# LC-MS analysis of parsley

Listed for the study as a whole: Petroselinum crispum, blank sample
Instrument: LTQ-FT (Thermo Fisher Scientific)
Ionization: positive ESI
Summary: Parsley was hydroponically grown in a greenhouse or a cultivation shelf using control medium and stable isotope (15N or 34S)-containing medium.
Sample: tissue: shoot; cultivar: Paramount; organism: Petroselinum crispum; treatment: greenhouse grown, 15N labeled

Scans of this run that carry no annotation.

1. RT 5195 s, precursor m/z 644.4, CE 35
215.0 [13%] 233.3 [8%] 307.2 [8%] 355.4 [4%] 429.3 [13%] 447.3 [100%] 465.4 [51%] 591.4 [44%] 609.4 [8%]

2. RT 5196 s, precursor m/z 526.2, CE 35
210.0 [15%] 252.1 [16%] 283.0 [14%] 293.3 [20%] 313.4 [21%] 337.9 [37%] 339.1 [32%] 340.4 [15%] 345.2 [15%] 419.1 [29%] 425.5 [34%] 449.1 [19%] 464.2 [19%] 466.5 [38%] 468.4 [21%] 476.6 [18%] 477.5 [26%] 480.3 [36%] 491.9 [17%] 498.6 [27%] 507.4 [100%] 508.7 [58%]

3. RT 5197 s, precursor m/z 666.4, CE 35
190.8 [7%] 207.0 [15%] 219.0 [5%] 221.0 [62%] 235.1 [5%] 237.1 [100%] 249.1 [22%] 251.1 [12%] 264.3 [5%] 265.1 [68%] 278.6 [4%] 281.1 [14%] 306.9 [6%] 309.1 [37%] 323.0 [7%] 353.0 [8%] 366.6 [4%] 558.8 [4%] 630.8 [4%] 648.2 [12%]

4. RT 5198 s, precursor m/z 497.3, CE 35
185.0 [22%] 186.0 [10%] 187.0 [5%] 479.4 [4%] 480.9 [15%] 481.5 [100%]

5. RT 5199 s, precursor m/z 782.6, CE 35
373.4 [19%] 384.4 [28%] 459.2 [16%] 466.4 [22%] 477.6 [33%] 480.7 [32%] 502.7 [54%] 503.5 [24%] 505.7 [20%] 516.2 [17%] 536.3 [31%] 593.4 [25%] 599.1 [19%] 601.2 [17%] 609.5 [17%] 621.7 [46%] 651.2 [26%] 679.0 [21%] 693.5 [19%] 697.1 [16%] 712.1 [16%] 765.3 [100%]

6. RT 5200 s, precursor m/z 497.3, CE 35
185.0 [24%] 186.1 [7%] 187.0 [9%] 479.4 [5%] 480.7 [7%] 481.4 [100%]

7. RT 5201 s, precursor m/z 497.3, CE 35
185.0 [20%] 186.0 [10%] 187.0 [6%] 480.8 [7%] 481.5 [100%]

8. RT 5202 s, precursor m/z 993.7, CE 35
479.4 [48%] 497.4 [100%] 511.3 [6%] 601.2 [12%]

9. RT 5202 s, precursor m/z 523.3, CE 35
337.3 [15%] 338.4 [100%] 479.5 [11%] 506.2 [16%] 515.5 [7%]

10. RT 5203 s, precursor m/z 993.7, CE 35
479.5 [43%] 497.3 [100%] 511.4 [9%] 601.2 [14%]

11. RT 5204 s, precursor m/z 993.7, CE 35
479.4 [28%] 480.5 [35%] 497.3 [94%] 498.4 [100%] 512.5 [5%] 601.4 [7%] 602.3 [9%]

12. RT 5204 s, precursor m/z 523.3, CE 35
337.3 [24%] 338.2 [100%] 479.3 [15%] 506.2 [19%] 515.2 [9%]

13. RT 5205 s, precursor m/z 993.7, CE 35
479.4 [37%] 497.3 [100%] 511.3 [6%] 601.1 [10%]

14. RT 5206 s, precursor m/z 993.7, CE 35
479.3 [40%] 480.3 [31%] 497.3 [100%] 498.5 [85%] 512.5 [6%] 602.4 [16%]

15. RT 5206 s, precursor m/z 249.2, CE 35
105.0 [45%] 123.0 [100%] 172.9 [11%]

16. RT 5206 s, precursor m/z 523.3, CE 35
337.5 [50%] 338.4 [100%] 464.2 [4%] 479.5 [25%] 506.1 [32%] 507.8 [5%] 514.9 [7%] 515.5 [9%]

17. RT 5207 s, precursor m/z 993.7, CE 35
479.3 [37%] 480.3 [40%] 497.3 [100%] 498.3 [92%] 511.8 [7%] 601.2 [5%] 602.2 [12%]

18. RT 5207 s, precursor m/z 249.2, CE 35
105.0 [47%] 123.0 [100%] 173.0 [8%] 231.1 [4%]

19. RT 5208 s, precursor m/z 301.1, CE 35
233.0 [43%] 234.0 [100%]

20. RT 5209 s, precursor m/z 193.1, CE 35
160.9 [100%]

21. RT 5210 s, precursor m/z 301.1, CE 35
233.0 [42%] 234.1 [100%]

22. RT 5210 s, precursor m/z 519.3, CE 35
271.1 [25%] 433.0 [4%] 450.9 [4%] 459.4 [100%] 501.3 [17%]

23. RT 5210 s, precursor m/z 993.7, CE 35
479.4 [25%] 480.4 [41%] 481.3 [19%] 497.3 [59%] 498.3 [100%] 499.4 [61%] 512.6 [5%] 602.6 [9%] 603.4 [11%] 739.5 [13%] 935.5 [8%]

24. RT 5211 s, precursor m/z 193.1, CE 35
160.9 [100%]

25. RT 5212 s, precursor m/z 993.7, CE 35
479.4 [30%] 480.6 [41%] 481.5 [23%] 497.2 [66%] 498.4 [100%] 499.4 [45%] 512.3 [11%] 581.4 [4%] 601.4 [10%] 602.6 [9%] 603.5 [11%] 679.1 [5%] 821.5 [4%] 849.0 [5%] 908.0 [5%]

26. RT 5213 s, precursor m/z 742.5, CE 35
287.1 [24%] 351.3 [46%] 376.2 [32%] 415.1 [22%] 469.6 [26%] 489.4 [81%] 529.4 [49%] 539.3 [71%] 541.7 [45%] 556.4 [65%] 557.3 [26%] 562.1 [45%] 575.4 [48%] 644.3 [32%] 655.1 [49%] 682.2 [69%] 682.8 [88%] 683.6 [36%] 706.4 [32%] 707.4 [24%] 723.7 [100%] 724.5 [79%]

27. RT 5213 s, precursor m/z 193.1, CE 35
160.9 [100%]

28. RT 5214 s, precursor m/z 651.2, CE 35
271.1 [96%] 272.0 [94%] 404.1 [4%] 434.1 [6%] 476.1 [5%] 519.1 [21%] 520.2 [100%] 566.2 [10%] 633.6 [6%]

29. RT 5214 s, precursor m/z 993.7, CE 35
479.6 [36%] 480.6 [9%] 481.3 [10%] 497.3 [71%] 498.4 [100%] 499.4 [83%] 511.7 [10%] 565.4 [5%] 603.4 [5%] 765.3 [4%]

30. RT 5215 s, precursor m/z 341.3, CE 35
121.1 [5%] 247.2 [4%] 305.3 [4%] 323.2 [100%]

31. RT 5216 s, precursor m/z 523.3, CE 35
337.3 [100%] 505.2 [17%]

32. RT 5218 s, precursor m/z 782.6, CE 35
375.3 [45%] 411.3 [31%] 421.2 [30%] 459.0 [60%] 502.4 [100%] 505.3 [29%] 511.5 [27%] 514.3 [55%] 524.6 [24%] 552.4 [32%] 602.9 [30%] 607.0 [36%] 633.3 [58%] 641.6 [29%] 649.7 [58%] 680.5 [31%] 686.6 [54%] 714.7 [27%] 736.6 [32%] 750.1 [31%] 752.2 [43%] 764.3 [44%]

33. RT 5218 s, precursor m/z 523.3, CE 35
337.3 [100%] 505.4 [13%]

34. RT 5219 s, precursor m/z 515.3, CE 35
239.2 [19%] 253.2 [33%] 323.2 [16%] 327.3 [32%] 331.2 [20%] 337.3 [18%] 343.3 [18%] 353.0 [22%] 355.3 [21%] 364.2 [14%] 367.3 [15%] 385.2 [72%] 419.6 [17%] 423.6 [20%] 427.5 [29%] 441.3 [30%] 455.0 [30%] 470.1 [20%] 473.8 [15%] 479.3 [15%] 484.3 [24%] 497.3 [100%]

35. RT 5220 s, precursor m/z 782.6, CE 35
262.4 [16%] 326.1 [23%] 396.0 [18%] 418.6 [14%] 434.2 [17%] 436.9 [15%] 446.1 [32%] 473.3 [18%] 502.4 [100%] 513.4 [18%] 520.4 [37%] 535.3 [15%] 552.3 [19%] 560.4 [15%] 580.3 [14%] 599.7 [45%] 692.0 [14%] 700.7 [15%] 705.8 [14%] 736.6 [13%] 764.3 [23%] 765.0 [25%]

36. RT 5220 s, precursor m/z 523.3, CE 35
337.3 [100%] 505.2 [14%]

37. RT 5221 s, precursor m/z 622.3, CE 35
177.1 [34%] 190.9 [7%] 207.1 [17%] 208.9 [8%] 220.3 [5%] 221.0 [39%] 237.2 [100%] 249.1 [10%] 251.1 [9%] 252.9 [6%] 263.1 [5%] 265.0 [70%] 280.9 [14%] 296.7 [5%] 308.8 [22%] 323.0 [8%] 324.8 [13%] 337.0 [6%] 352.2 [7%] 353.0 [15%] 497.0 [6%] 514.9 [43%]

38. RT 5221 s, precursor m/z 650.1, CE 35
387.0 [7%] 391.4 [10%] 397.4 [9%] 426.6 [19%] 435.3 [6%] 448.3 [7%] 450.4 [8%] 459.1 [10%] 461.5 [8%] 498.4 [6%] 507.4 [15%] 517.4 [16%] 519.6 [11%] 545.1 [6%] 559.4 [12%] 562.8 [12%] 591.8 [9%] 592.4 [8%] 603.9 [11%] 620.5 [8%] 621.5 [8%] 631.6 [100%]

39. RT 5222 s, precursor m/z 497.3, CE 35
185.0 [33%] 479.3 [100%]

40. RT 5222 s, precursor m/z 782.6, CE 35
286.3 [17%] 320.8 [26%] 330.0 [16%] 448.3 [21%] 457.4 [26%] 463.5 [18%] 502.5 [100%] 520.2 [23%] 535.9 [27%] 574.1 [35%] 581.6 [23%] 582.5 [18%] 612.5 [22%] 626.5 [17%] 630.2 [16%] 654.6 [32%] 724.1 [19%] 744.5 [32%] 746.8 [25%] 748.4 [17%] 758.9 [35%] 765.2 [22%]

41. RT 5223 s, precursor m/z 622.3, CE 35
176.9 [57%] 191.0 [14%] 206.9 [21%] 209.0 [12%] 221.0 [68%] 234.9 [7%] 237.1 [92%] 248.9 [25%] 250.9 [9%] 265.0 [100%] 278.9 [9%] 280.8 [22%] 296.7 [8%] 306.1 [7%] 308.9 [30%] 322.7 [8%] 352.7 [18%] 396.8 [8%] 496.7 [8%] 514.4 [7%] 515.0 [34%] 604.4 [10%]

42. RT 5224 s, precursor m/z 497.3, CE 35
185.1 [32%] 479.4 [100%]

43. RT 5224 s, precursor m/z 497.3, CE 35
185.0 [37%] 186.0 [7%] 479.5 [31%] 480.4 [100%]

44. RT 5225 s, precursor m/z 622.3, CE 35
177.0 [31%] 178.0 [29%] 208.9 [19%] 220.9 [60%] 222.0 [38%] 237.0 [69%] 238.1 [53%] 250.3 [12%] 264.9 [100%] 266.1 [56%] 279.1 [14%] 309.0 [40%] 310.2 [12%] 322.9 [17%] 337.1 [12%] 351.1 [13%] 514.3 [27%] 515.4 [22%] 516.0 [25%] 549.5 [20%] 563.5 [18%] 605.0 [21%]

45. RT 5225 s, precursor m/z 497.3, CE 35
185.0 [32%] 479.4 [100%]

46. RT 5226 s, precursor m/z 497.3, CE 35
185.0 [27%] 186.1 [8%] 479.8 [7%] 480.4 [100%]

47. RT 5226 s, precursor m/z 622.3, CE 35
177.0 [54%] 178.0 [35%] 208.0 [19%] 220.9 [100%] 221.9 [55%] 235.1 [20%] 237.1 [65%] 238.0 [76%] 250.2 [31%] 265.0 [83%] 266.1 [82%] 281.0 [18%] 309.0 [60%] 310.0 [40%] 324.2 [22%] 449.3 [17%] 463.2 [21%] 487.7 [35%] 515.0 [26%] 516.0 [40%] 600.5 [18%] 605.3 [67%]

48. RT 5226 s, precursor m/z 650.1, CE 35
185.3 [28%] 237.0 [27%] 271.0 [22%] 294.8 [35%] 370.3 [21%] 449.3 [24%] 451.5 [23%] 459.1 [39%] 477.4 [20%] 491.3 [47%] 503.1 [28%] 517.6 [33%] 533.1 [36%] 561.5 [31%] 575.4 [21%] 589.1 [26%] 590.9 [26%] 592.1 [30%] 593.4 [34%] 598.8 [21%] 631.3 [100%] 632.2 [60%]

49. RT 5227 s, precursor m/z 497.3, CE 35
185.0 [30%] 186.1 [8%] 479.6 [15%] 480.4 [100%]

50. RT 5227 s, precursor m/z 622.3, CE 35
177.0 [41%] 178.0 [41%] 220.9 [79%] 221.9 [50%] 237.0 [88%] 238.1 [100%] 249.1 [28%] 250.1 [38%] 251.0 [25%] 265.0 [92%] 266.0 [55%] 280.8 [16%] 307.2 [17%] 309.1 [45%] 310.0 [20%] 324.0 [17%] 352.1 [19%] 352.8 [24%] 353.6 [31%] 497.6 [18%] 515.4 [28%] 566.6 [17%]

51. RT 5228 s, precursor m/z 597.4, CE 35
227.2 [15%] 265.2 [19%] 309.3 [28%] 312.8 [16%] 319.4 [22%] 325.3 [13%] 327.2 [70%] 351.3 [14%] 373.1 [20%] 425.3 [15%] 460.8 [13%] 461.9 [92%] 465.3 [15%] 467.2 [18%] 509.3 [19%] 523.5 [20%] 529.1 [20%] 537.2 [26%] 551.1 [100%] 569.3 [18%] 579.2 [63%] 580.3 [18%]

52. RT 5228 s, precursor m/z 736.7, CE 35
208.2 [43%] 212.1 [27%] 254.2 [23%] 271.1 [59%] 309.4 [18%] 425.3 [18%] 491.0 [31%] 493.6 [67%] 522.3 [20%] 544.3 [33%] 556.5 [42%] 574.4 [100%] 592.3 [20%] 602.3 [58%] 605.6 [67%] 632.1 [28%] 641.7 [18%] 659.4 [25%] 662.1 [35%] 691.3 [40%] 718.9 [92%] 719.6 [28%]

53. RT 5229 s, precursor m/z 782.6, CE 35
279.1 [43%] 289.4 [66%] 319.1 [56%] 353.1 [43%] 469.2 [51%] 495.6 [42%] 513.1 [41%] 520.4 [76%] 521.4 [59%] 527.4 [46%] 552.9 [78%] 569.3 [100%] 597.1 [73%] 599.9 [77%] 601.9 [48%] 607.9 [46%] 610.8 [54%] 613.5 [65%] 648.3 [41%] 737.2 [39%] 748.0 [40%] 765.4 [91%]

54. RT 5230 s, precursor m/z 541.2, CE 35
207.5 [16%] 237.2 [17%] 255.2 [27%] 283.0 [15%] 293.3 [16%] 351.2 [17%] 357.4 [42%] 369.3 [23%] 374.7 [23%] 423.3 [28%] 435.2 [15%] 439.4 [23%] 451.2 [21%] 453.1 [47%] 481.4 [27%] 482.7 [19%] 485.4 [22%] 504.2 [17%] 505.1 [23%] 511.4 [17%] 522.6 [100%] 523.4 [81%]

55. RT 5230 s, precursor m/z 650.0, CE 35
237.1 [20%] 271.2 [58%] 305.2 [22%] 335.0 [20%] 361.2 [20%] 403.1 [34%] 405.4 [20%] 419.5 [23%] 475.6 [24%] 477.3 [28%] 491.4 [36%] 504.5 [16%] 519.4 [28%] 533.4 [29%] 561.1 [35%] 575.3 [58%] 589.5 [48%] 590.9 [31%] 592.0 [19%] 593.4 [64%] 615.4 [58%] 631.4 [100%]

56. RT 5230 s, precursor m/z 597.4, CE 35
267.3 [11%] 283.2 [8%] 327.2 [92%] 349.4 [10%] 351.3 [9%] 449.7 [8%] 461.3 [10%] 462.2 [100%] 491.3 [15%] 495.5 [10%] 497.4 [11%] 521.6 [11%] 523.3 [8%] 529.2 [43%] 537.6 [30%] 551.4 [64%] 553.3 [12%] 561.3 [11%] 563.4 [11%] 567.3 [9%] 579.3 [36%] 580.4 [9%]

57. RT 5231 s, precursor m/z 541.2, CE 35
281.2 [30%] 282.5 [36%] 283.3 [67%] 299.5 [40%] 309.5 [37%] 312.4 [45%] 323.5 [30%] 325.1 [36%] 341.1 [42%] 357.4 [63%] 373.6 [48%] 375.1 [41%] 401.3 [31%] 405.3 [48%] 453.3 [39%] 467.3 [45%] 481.4 [49%] 487.6 [31%] 504.6 [84%] 509.4 [44%] 522.5 [100%] 523.1 [58%]

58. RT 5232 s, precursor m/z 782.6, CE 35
265.2 [28%] 281.2 [20%] 295.4 [26%] 403.0 [33%] 408.2 [19%] 413.2 [53%] 459.5 [20%] 546.3 [19%] 553.5 [66%] 557.4 [20%] 581.3 [19%] 585.2 [42%] 586.6 [18%] 595.6 [21%] 597.9 [30%] 609.7 [67%] 624.7 [25%] 683.3 [25%] 723.3 [100%] 729.5 [42%] 748.3 [19%] 749.8 [29%]

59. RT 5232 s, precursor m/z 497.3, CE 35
185.1 [24%] 186.1 [10%] 187.0 [8%] 479.4 [6%] 480.6 [10%] 481.4 [100%]

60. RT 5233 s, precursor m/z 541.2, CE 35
268.4 [13%] 279.2 [12%] 291.2 [18%] 295.4 [12%] 338.6 [27%] 343.0 [27%] 354.6 [12%] 393.2 [19%] 397.2 [17%] 409.3 [28%] 411.2 [15%] 421.1 [24%] 425.3 [16%] 453.1 [15%] 467.3 [18%] 479.4 [11%] 481.3 [21%] 483.1 [31%] 504.3 [25%] 511.5 [12%] 522.3 [70%] 523.3 [100%]

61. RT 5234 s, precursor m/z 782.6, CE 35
331.3 [10%] 349.3 [13%] 373.5 [9%] 419.3 [24%] 439.3 [15%] 444.9 [20%] 499.2 [9%] 503.1 [38%] 511.7 [13%] 520.4 [14%] 521.5 [12%] 535.4 [8%] 546.0 [14%] 551.4 [9%] 648.0 [21%] 649.6 [13%] 653.0 [14%] 678.2 [27%] 685.3 [9%] 695.3 [19%] 741.7 [8%] 765.4 [100%]

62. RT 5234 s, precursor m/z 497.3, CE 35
185.0 [15%] 186.1 [6%] 187.1 [7%] 481.3 [100%]

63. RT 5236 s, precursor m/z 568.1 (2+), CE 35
203.0 [29%] 270.9 [16%] 330.4 [9%] 331.1 [32%] 364.9 [37%] 398.8 [62%] 432.8 [100%] 499.3 [5%] 500.0 [5%] 533.4 [32%] 534.0 [30%] 727.9 [4%] 729.0 [8%] 796.0 [28%] 797.0 [40%]
